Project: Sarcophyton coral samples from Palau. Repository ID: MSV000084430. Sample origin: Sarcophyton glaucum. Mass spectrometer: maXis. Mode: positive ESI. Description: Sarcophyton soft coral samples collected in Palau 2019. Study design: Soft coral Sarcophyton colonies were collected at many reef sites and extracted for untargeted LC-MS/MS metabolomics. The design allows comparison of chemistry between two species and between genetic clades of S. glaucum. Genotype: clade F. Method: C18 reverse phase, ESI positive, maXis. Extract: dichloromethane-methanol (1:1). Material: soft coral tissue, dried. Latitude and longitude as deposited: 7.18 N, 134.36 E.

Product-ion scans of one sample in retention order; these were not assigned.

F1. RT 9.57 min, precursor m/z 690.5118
374.2948 14
375.2970 4
438.2959 36
439.2985 9
440.2971 3
626.5118 26
627.5162 10
628.5200 3
687.4813 4
690.5117 100

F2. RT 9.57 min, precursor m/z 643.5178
262.2373 70
263.2404 16
280.2483 30
500.4790 98
501.4831 36
502.4896 15
518.4892 100
519.4942 35
520.5016 20
641.4335 15

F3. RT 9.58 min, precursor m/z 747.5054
184.0512 54
185.0537 5
353.2963 3
491.2575 7
497.3021 14
603.5357 3
690.5135 5
744.5790 3
745.5862 6
747.5046 100

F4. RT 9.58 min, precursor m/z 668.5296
108.0158 20
147.9870 9
334.2985 8
352.3108 100
353.3140 22
416.3127 31
417.3154 11
540.4724 7
558.4834 9
665.4993 10

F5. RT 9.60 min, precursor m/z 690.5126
374.2948 20
375.2985 6
438.2952 36
439.2985 10
626.5118 28
627.5131 13
628.5185 3
687.4842 7
688.4858 4
690.5121 100

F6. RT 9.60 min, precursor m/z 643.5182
262.2375 64
263.2413 18
280.2498 27
500.4791 99
501.4823 41
502.4925 20
518.4899 100
519.4935 33
520.5039 17
641.4258 12

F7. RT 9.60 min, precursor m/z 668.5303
108.0155 17
147.9870 43
352.3104 100
353.3128 29
416.3121 37
540.4737 37
558.4827 33
559.4883 20
665.4992 45
666.5045 23

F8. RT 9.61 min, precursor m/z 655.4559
337.1666 31
339.1826 11
397.1901 37
399.2071 19
514.4947 8
532.5049 9
593.4155 11
653.4398 64
653.4963 100
655.4555 32

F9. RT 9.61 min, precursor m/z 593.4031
207.0422 11
305.1225 23
323.1864 10
337.1664 31
339.1810 100
340.1845 20
341.1984 59
489.3527 35
561.3789 13
591.4263 21

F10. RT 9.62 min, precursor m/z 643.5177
262.2372 81
263.2410 13
264.2525 14
280.2498 38
500.4793 100
501.4827 42
502.4915 21
518.4892 93
519.4938 38
520.5043 20

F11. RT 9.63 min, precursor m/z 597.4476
323.1887 4
339.1823 20
340.1850 5
341.1975 20
342.2008 4
343.2111 5
367.1776 5
594.4493 3
595.4319 23
597.4474 100

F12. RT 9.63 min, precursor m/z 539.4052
107.0520 1
119.0561 2
159.0906 1
209.1137 1
282.2660 4
283.1524 18
284.1554 3
536.6106 3
537.6144 2
539.4046 100

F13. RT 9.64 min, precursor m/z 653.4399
276.2549 24
334.2990 14
337.1669 64
397.1892 56
399.2093 14
514.4956 27
532.5044 33
593.4164 19
651.4550 13
653.4418 100

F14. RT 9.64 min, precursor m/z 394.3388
90.9417 6
134.0682 19
135.0897 4
160.0947 3
171.0917 4
177.0679 4
322.2419 5
323.2484 9
355.1706 3
394.3398 100

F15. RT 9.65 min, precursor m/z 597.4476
237.0600 3
339.1820 52
340.1883 9
341.1982 19
342.2008 5
343.2124 10
539.4036 3
594.4225 8
595.4325 41
597.4481 100

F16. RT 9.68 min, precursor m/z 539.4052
133.0719 4
145.0735 5
171.0947 5
211.1286 4
282.2661 16
283.1529 20
285.1684 5
536.6118 19
537.6177 7
539.4051 100

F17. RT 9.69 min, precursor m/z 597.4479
277.1641 11
339.1828 45
340.1840 10
341.1965 29
342.2044 7
343.2118 10
345.2295 8
594.4165 5
595.4321 55
597.4487 100

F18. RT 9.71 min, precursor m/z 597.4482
277.1650 27
278.1664 5
339.1829 68
340.1849 16
341.1985 54
342.2016 15
343.2125 14
345.2324 8
595.4330 62
597.4481 100

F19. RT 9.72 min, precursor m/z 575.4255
197.1101 13
277.1653 16
317.1641 14
317.2001 10
321.1697 10
323.1877 51
324.1910 14
325.2025 26
573.4094 77
575.4234 100

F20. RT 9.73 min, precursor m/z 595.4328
277.1645 10
337.1662 16
339.1826 100
340.1858 26
341.1974 55
342.2020 10
343.2138 10
345.2314 8
593.4126 19
595.4318 94

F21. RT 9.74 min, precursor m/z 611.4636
353.1945 8
355.2139 23
356.2151 9
357.1934 12
359.2114 14
581.4489 9
608.4379 10
609.4399 32
609.6715 9
611.4619 100

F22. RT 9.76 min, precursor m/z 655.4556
339.1816 51
340.1856 14
341.1912 6
399.2069 74
400.2086 19
401.2196 5
532.5050 5
595.4300 12
653.4814 9
655.4556 100

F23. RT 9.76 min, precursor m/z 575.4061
277.1654 5
317.1983 4
323.1864 100
324.1885 22
325.2014 5
341.1996 4
572.4332 7
573.4126 26
575.4086 38

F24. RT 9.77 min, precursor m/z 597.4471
277.1649 10
325.2002 7
339.1819 48
340.1864 9
341.1984 61
342.2001 11
343.2120 29
594.4225 8
595.4308 65
597.4473 100

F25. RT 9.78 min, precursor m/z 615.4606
84.9925 2
357.1919 7
357.2341 3
359.2133 6
361.2252 3
553.4268 2
612.4656 8
612.5193 8
613.4436 48
615.4601 100

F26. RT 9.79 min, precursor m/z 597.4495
237.0552 7
323.1867 8
339.1814 28
341.1978 36
342.2009 12
343.2138 33
345.2314 7
594.4228 10
595.4316 65
597.4493 100

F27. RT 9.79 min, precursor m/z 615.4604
133.0739 4
251.1474 4
357.1912 16
357.2290 4
359.2080 11
361.2270 4
612.4686 19
612.5172 16
613.4461 100
615.4609 96

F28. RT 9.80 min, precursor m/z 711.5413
184.0494 2
341.1989 3
429.2753 2
645.4454 2
708.5221 5
708.5870 7
709.4798 1
709.5269 3
709.5787 2
711.5403 100

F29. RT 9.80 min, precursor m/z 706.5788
323.2845 6
358.2984 9
359.3000 6
422.2990 30
423.3027 14
642.5815 28
643.5813 13
703.5224 11
704.5179 5
706.5790 100

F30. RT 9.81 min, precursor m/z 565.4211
119.0539 4
130.0573 3
135.0892 3
145.0733 3
147.0906 3
163.0868 4
309.1692 22
310.1756 5
310.2975 7
565.4210 100

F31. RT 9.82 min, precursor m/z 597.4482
338.1703 5
339.1835 21
340.1840 5
341.1971 38
342.2006 7
343.2127 20
371.2095 10
577.4235 5
595.4335 38
597.4473 100

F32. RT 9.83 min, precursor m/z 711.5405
175.0845 2
184.0495 2
423.2998 2
429.2788 3
574.4745 2
644.5761 2
707.5772 2
708.5824 10
709.5197 6
711.5402 100

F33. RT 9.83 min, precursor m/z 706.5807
323.2817 3
358.2997 10
422.2990 28
423.3021 6
642.5797 28
643.5841 8
703.5051 6
703.5422 6
704.5761 6
706.5783 100

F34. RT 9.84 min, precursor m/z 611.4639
325.2026 6
355.2152 24
356.2182 5
357.1952 8
357.2238 6
581.4468 4
608.6690 4
609.4204 8
609.4501 10
611.4638 100

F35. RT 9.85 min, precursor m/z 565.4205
145.0753 4
183.0943 4
282.2682 6
283.2482 8
309.1695 36
310.2959 14
311.1835 10
327.3239 4
563.4197 9
565.4218 100

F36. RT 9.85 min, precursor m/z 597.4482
237.0571 8
323.1843 11
339.1816 22
341.1984 28
343.2125 24
345.2290 16
579.4363 9
594.4130 8
595.4327 52
597.4473 100

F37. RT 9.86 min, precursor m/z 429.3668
163.0881 18
165.0669 100
167.0475 9
175.0874 10
177.0678 28
191.0861 17
205.1017 13
219.1168 10
427.2970 14
429.3672 22

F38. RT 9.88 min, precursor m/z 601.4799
341.2014 4
342.2001 4
343.2162 13
344.2199 3
345.2295 21
346.2329 3
555.4721 2
598.4547 10
599.4642 57
601.4789 100

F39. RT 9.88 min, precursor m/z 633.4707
327.2186 5
353.2220 7
357.2042 2
375.2081 2
375.2374 2
521.3095 5
523.3193 2
630.4662 5
631.4846 8
633.4689 100

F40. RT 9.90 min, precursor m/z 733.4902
207.0801 5
279.0732 13
297.0846 9
561.3396 7
621.3637 6
673.4680 17
674.4704 7
730.5251 19
731.5323 11
733.4880 100

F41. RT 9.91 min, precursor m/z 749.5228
184.0498 10
493.2740 7
496.3014 4
497.3062 11
498.3092 5
581.4517 6
688.5450 12
746.5970 7
747.5391 4
749.5223 100

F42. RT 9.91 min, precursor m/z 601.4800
327.2194 6
337.1648 11
341.1966 7
343.2146 23
344.2160 8
345.2296 22
538.3938 6
598.4507 23
599.4621 62
601.4780 100

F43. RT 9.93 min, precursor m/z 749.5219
184.0504 2
313.2633 2
493.2733 5
494.2809 2
497.3034 14
498.3109 5
581.4514 2
746.5973 3
747.5930 1
749.5211 100

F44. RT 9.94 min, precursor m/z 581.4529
147.0903 7
157.0772 7
323.1858 26
324.1904 7
325.2016 67
326.2036 12
327.2189 27
578.4279 10
579.4359 100
581.4495 92

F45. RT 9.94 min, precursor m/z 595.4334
237.0551 11
310.2940 9
325.2008 9
337.1657 36
339.1837 40
341.1974 37
343.2153 13
577.4529 10
593.4189 36
595.4335 100

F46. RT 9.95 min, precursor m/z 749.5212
184.0513 1
239.2183 1
313.2603 2
493.2740 8
494.2789 2
497.3042 18
498.3091 5
499.3117 1
581.4562 1
749.5203 100

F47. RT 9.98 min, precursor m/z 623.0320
331.9436 12
393.9629 19
413.9691 13
415.9658 13
455.9831 16
475.9894 17
477.9852 33
540.0034 86
558.0144 28
623.0317 100

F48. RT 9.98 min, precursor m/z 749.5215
184.0509 14
325.2018 5
493.2694 5
497.3022 16
579.4352 13
581.4540 15
582.4540 5
746.5900 11
747.5078 9
749.5232 100

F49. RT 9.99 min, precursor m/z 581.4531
133.0726 3
145.0734 3
323.1864 22
324.1887 6
325.2025 39
326.2061 12
327.2157 10
578.4265 4
579.4358 31
581.4528 100

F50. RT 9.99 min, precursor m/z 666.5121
147.9864 4
374.2940 13
438.2942 33
439.2966 9
560.4973 4
602.5117 29
603.5165 11
604.5209 3
663.5004 3
666.5116 100

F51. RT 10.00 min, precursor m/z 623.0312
393.9630 19
413.9699 12
415.9648 10
455.9810 12
475.9896 20
477.9845 30
540.0037 83
541.0046 10
558.0147 28
623.0325 100

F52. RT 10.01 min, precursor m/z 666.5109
147.9876 8
253.0538 4
374.2941 14
438.2955 35
439.2993 9
540.4763 4
602.5112 28
603.5168 12
612.4934 10
666.5108 100

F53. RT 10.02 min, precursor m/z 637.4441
321.1702 20
322.1749 4
381.1951 100
382.1984 27
383.2033 5
577.4246 3
637.4446 67

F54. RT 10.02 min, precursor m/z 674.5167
358.2979 11
359.3030 4
422.2997 34
423.3030 9
610.5159 29
611.4620 4
611.5193 12
612.4946 6
613.4980 5
674.5164 100

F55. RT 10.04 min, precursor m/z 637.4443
321.1715 21
322.1737 6
379.1779 5
381.1951 100
382.1989 25
383.2042 3
575.4058 4
577.4256 5
635.4315 6
637.4439 66

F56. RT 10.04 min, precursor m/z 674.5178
358.2993 14
422.2998 43
423.3049 11
610.5186 32
611.4706 5
611.5197 16
612.4993 10
613.4974 15
671.4911 6
674.5156 100

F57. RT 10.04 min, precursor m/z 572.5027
81.0337 28
95.0512 24
145.0736 27
173.1102 24
257.2109 65
274.2363 51
275.2206 34
280.2490 100
315.1827 26
554.4943 33

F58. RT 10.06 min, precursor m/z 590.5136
81.0346 10
95.0516 9
145.0744 8
257.2109 23
274.2383 22
280.2489 27
337.1660 100
338.1697 14
554.4886 12
587.4617 10

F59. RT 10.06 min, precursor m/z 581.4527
323.1871 7
325.2025 100
326.2055 24
327.2176 8
578.4437 6
579.4359 18
581.4507 57

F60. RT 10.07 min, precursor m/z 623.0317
367.1786 11
393.9633 16
413.9699 12
415.9653 14
455.9827 15
475.9886 14
477.9844 27
540.0042 78
558.0141 26
623.0316 100

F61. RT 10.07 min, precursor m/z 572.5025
107.0535 44
171.0944 47
173.1096 36
257.2104 44
280.2533 37
286.2220 36
313.1631 44
345.2314 86
569.4237 95
570.4412 100

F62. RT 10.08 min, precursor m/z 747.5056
184.0500 19
251.0749 30
269.0858 15
575.3555 5
684.5201 5
687.4833 13
688.4905 7
744.5395 43
745.5469 28
747.5069 100

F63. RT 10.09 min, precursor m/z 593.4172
337.1662 100
338.1700 23
339.1748 3
593.4171 14

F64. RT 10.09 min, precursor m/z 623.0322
367.1778 44
393.9619 17
413.9711 12
415.9643 11
455.9812 15
475.9891 19
477.9859 34
540.0029 85
558.0148 27
623.0316 100

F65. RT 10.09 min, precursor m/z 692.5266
152.0399 3
374.2956 11
375.2950 3
438.2944 31
439.2982 8
440.2937 3
628.5301 27
629.5303 10
690.5144 4
692.5269 100

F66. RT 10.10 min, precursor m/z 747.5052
184.0509 9
233.0623 7
251.0745 22
269.0866 27
684.5151 7
687.4821 16
688.4856 8
744.5413 37
745.5459 25
747.5041 100

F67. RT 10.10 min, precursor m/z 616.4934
262.2392 29
359.2148 32
540.0040 52
558.0146 37
559.4119 95
560.4149 32
577.4221 30
613.4752 100
614.4586 58
614.5550 37

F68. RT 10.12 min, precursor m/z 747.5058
233.0634 6
251.0749 24
269.0865 25
575.3525 7
684.5168 6
687.4835 16
688.4863 8
744.5402 47
745.5429 27
747.5046 100

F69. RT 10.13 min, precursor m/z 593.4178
157.0762 6
274.2400 6
337.1674 100
338.1704 29
339.1810 33
341.1978 13
590.4437 9
590.4879 8
591.4496 18
593.4232 25

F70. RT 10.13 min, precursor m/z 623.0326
369.1942 24
393.9627 18
413.9696 12
415.9666 10
455.9812 19
475.9887 17
477.9841 28
540.0034 81
558.0162 26
623.0327 100

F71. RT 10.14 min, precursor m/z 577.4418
237.1275 1
295.1746 13
296.1774 2
323.1867 7
324.1903 2
325.2019 5
535.3951 2
536.4030 1
575.4222 1
577.4423 100

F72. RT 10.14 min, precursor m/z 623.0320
369.1947 60
370.1977 12
393.9633 12
415.9651 9
455.9819 13
475.9901 14
477.9847 25
540.0038 72
558.0151 27
623.0316 100

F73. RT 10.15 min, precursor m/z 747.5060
251.0747 50
269.0870 13
308.1355 11
576.4951 12
684.5174 15
685.5219 8
687.4848 9
744.5419 100
745.5449 73
747.5053 97

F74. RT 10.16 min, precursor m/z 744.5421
184.0507 17
205.0636 5
251.0754 33
269.0883 6
308.1367 7
576.4940 13
632.4161 6
684.5183 8
742.5272 16
744.5419 100

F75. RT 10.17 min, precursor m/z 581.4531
307.1913 6
323.1853 5
325.2019 100
326.2054 23
327.2135 7
578.4475 8
579.4398 18
581.4519 47

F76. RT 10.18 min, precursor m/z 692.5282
374.2936 13
375.2948 3
438.2958 30
439.2972 9
628.5268 27
629.5323 12
630.5360 5
689.5345 3
690.5162 2
692.5271 100

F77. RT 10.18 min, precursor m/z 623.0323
331.9418 10
369.1940 63
393.9625 15
413.9678 10
455.9827 18
475.9902 15
477.9843 30
540.0031 80
558.0151 24
623.0312 100

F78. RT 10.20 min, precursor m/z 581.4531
307.1917 8
323.1849 6
324.1895 3
325.2021 100
326.2057 22
327.2145 6
578.4405 3
579.4374 17
581.4523 41

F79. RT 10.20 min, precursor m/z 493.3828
269.1222 17
381.2527 58
382.2572 15
383.2550 2
493.3829 100

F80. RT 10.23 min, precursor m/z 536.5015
250.2366 7
256.2478 4
262.2369 100
263.2407 20
280.2485 18
281.2528 4
518.4884 4

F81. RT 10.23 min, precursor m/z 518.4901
94.0305 3
250.2368 8
256.2472 4
262.2371 100
263.2407 22
280.2482 18
281.2487 5

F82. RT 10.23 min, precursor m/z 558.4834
147.0922 2
159.0907 1
185.1126 2
265.1855 1
301.1990 6
302.2753 2
303.1844 2
555.4350 8
556.4471 3
558.4830 100

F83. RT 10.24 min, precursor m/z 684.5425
225.0570 98
264.1080 62
339.1833 61
399.2044 78
558.4850 73
559.4846 29
625.4782 31
681.5244 100
682.5493 35
682.6046 29

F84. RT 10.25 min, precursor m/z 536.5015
94.0312 4
250.2370 10
256.2455 4
262.2369 100
263.2404 19
280.2496 18
281.2519 5
282.2619 4

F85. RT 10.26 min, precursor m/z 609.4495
133.0748 3
145.0743 3
323.1856 3
351.1814 3
353.1989 43
354.2033 9
355.2133 71
356.2174 11
607.4338 10
609.4545 100

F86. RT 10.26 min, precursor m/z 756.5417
256.1165 4
302.1236 3
320.1373 20
321.1413 3
584.3911 5
644.4152 8
696.5201 12
697.5237 4
753.5425 3
756.5414 100

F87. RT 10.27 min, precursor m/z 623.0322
339.1830 21
340.1854 14
393.9629 17
415.9652 14
455.9809 21
475.9896 17
477.9842 35
540.0035 95
558.0156 30
623.0321 100

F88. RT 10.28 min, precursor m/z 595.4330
337.1671 4
338.1720 1
339.1805 6
340.1839 2
341.1976 4
343.2135 2
592.6754 1
593.4147 2
593.4617 2
595.4328 100

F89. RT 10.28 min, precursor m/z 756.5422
302.1287 4
320.1382 14
584.3904 6
585.3939 3
644.4172 6
645.4136 4
696.5243 8
697.5269 4
753.5476 7
756.5419 100

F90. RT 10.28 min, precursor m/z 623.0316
393.9628 13
413.9705 14
415.9633 11
455.9818 17
475.9894 19
477.9847 28
540.0034 74
541.0073 8
558.0128 22
623.0312 100

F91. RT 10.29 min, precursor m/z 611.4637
323.1866 12
353.2000 12
355.2141 100
356.2167 28
357.2281 7
608.4321 5
608.6696 7
609.4594 43
609.6697 5
611.4637 78

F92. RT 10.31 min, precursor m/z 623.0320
393.9618 17
413.9690 12
415.9677 10
455.9814 11
475.9892 16
477.9823 26
540.0040 74
541.0094 11
558.0173 24
623.0306 100

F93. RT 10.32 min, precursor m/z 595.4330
309.2077 21
337.1677 55
338.1722 17
339.1826 25
341.1977 69
537.4292 14
592.4759 13
592.6769 15
593.4481 30
595.4333 100

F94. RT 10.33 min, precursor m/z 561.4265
149.1055 5
159.0926 6
275.1840 6
303.2155 12
309.2098 10
558.4624 6
559.4129 28
559.4631 29
559.5156 18
561.4282 100

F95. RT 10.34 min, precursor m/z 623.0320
331.9447 10
393.9629 17
413.9694 13
415.9656 11
455.9820 12
475.9874 18
477.9851 32
540.0036 89
558.0156 27
623.0324 100

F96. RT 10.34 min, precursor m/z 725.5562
469.3100 35
470.3121 12
561.4256 5
593.5131 3
661.5323 2
685.4306 2
686.4452 2
722.5712 2
723.5681 2
725.5567 100

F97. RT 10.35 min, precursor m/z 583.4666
323.1851 3
325.2021 13
326.2084 3
327.2181 14
328.2213 5
329.2324 3
580.4383 9
580.6351 2
581.4517 34
583.4691 100

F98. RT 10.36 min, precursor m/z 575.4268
317.1951 1
320.2474 1
321.1720 2
323.1850 3
351.1677 3
463.2992 22
464.3015 5
572.4526 2
573.4467 3
575.4270 100

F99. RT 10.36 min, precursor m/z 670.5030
417.3024 10
446.2480 7
558.3749 22
559.3766 8
560.3770 2
611.4446 2
667.5203 3
668.5363 3
668.5721 3
670.5034 100

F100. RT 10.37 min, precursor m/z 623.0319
371.2121 26
393.9618 18
413.9684 10
415.9651 9
455.9821 13
475.9894 17
477.9810 23
540.0037 71
558.0135 22
623.0315 100

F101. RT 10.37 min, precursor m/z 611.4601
119.0561 6
327.2169 10
353.1997 15
355.2154 28
357.2280 14
608.4327 12
608.6685 15
609.4534 54
609.6725 10
611.4587 100

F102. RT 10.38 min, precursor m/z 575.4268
317.1637 2
320.2395 1
323.1852 4
351.1695 5
352.1683 1
463.2979 25
464.3032 8
465.3040 2
573.4165 7
575.4265 100

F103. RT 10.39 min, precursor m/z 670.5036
123.0875 2
417.3028 37
418.3027 6
446.2466 7
447.2497 3
558.3750 23
559.3811 7
667.5145 7
668.5223 6
670.5029 100

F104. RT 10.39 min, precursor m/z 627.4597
371.2098 100
372.2137 27
373.2209 4
625.4819 3
627.4588 25

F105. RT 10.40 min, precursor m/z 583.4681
325.2039 33
326.2047 8
327.1799 9
327.2174 57
328.2191 9
329.2310 14
580.4492 37
580.6313 10
581.4534 100
583.4655 80

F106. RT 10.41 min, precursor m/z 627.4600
371.2097 100
372.2129 24
373.2171 4
627.4598 17

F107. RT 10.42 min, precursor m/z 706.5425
374.2921 13
438.2949 27
439.2963 10
447.2452 8
448.2501 6
449.2614 18
450.2650 9
642.5432 26
643.5438 11
706.5417 100

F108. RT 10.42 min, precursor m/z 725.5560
337.2635 2
416.3122 2
469.3088 35
470.3136 8
593.5109 3
654.5464 2
685.4357 2
722.5481 2
723.5704 2
725.5556 100

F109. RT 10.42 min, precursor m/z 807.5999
161.1099 1
383.3554 1
527.3461 1
572.4998 2
804.6006 2
804.6777 2
805.5464 2
805.6031 1
805.6606 3
807.5992 100

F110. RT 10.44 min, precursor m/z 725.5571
337.2585 2
469.3092 37
470.3127 11
471.3246 2
593.5134 3
685.4407 1
722.5483 1
723.5563 2
725.5570 100

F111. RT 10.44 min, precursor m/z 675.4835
381.3395 4
417.3000 14
418.3087 3
451.2277 5
563.3551 12
564.3559 3
672.4908 4
672.5370 4
673.5406 100
675.4836 76

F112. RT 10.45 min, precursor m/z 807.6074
496.3223 2
805.5993 2
805.6470 1
807.6174 100

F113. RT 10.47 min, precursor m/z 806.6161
496.3203 1
803.5865 1
806.6161 100

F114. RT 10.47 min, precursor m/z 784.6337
259.2260 18
276.2537 100
277.2567 21
294.2660 12
328.3095 22
424.3725 16
586.5554 29
587.5562 16
604.5658 19
766.6232 13

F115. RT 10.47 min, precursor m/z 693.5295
317.2384 1
411.2646 4
412.2717 1
436.2784 1
438.2991 1
651.4858 1
690.5449 1
691.4909 1
691.5334 1
693.5301 100

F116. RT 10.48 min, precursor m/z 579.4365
197.1105 2
323.1866 58
324.1891 16
325.2005 13
326.1988 2
327.2164 4
576.4392 2
576.5162 3
577.4242 14
579.4372 100

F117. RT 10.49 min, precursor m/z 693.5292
353.2175 1
411.2643 5
412.2711 1
651.4799 1
693.5293 100

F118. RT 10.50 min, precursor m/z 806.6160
496.3222 1
806.6158 100
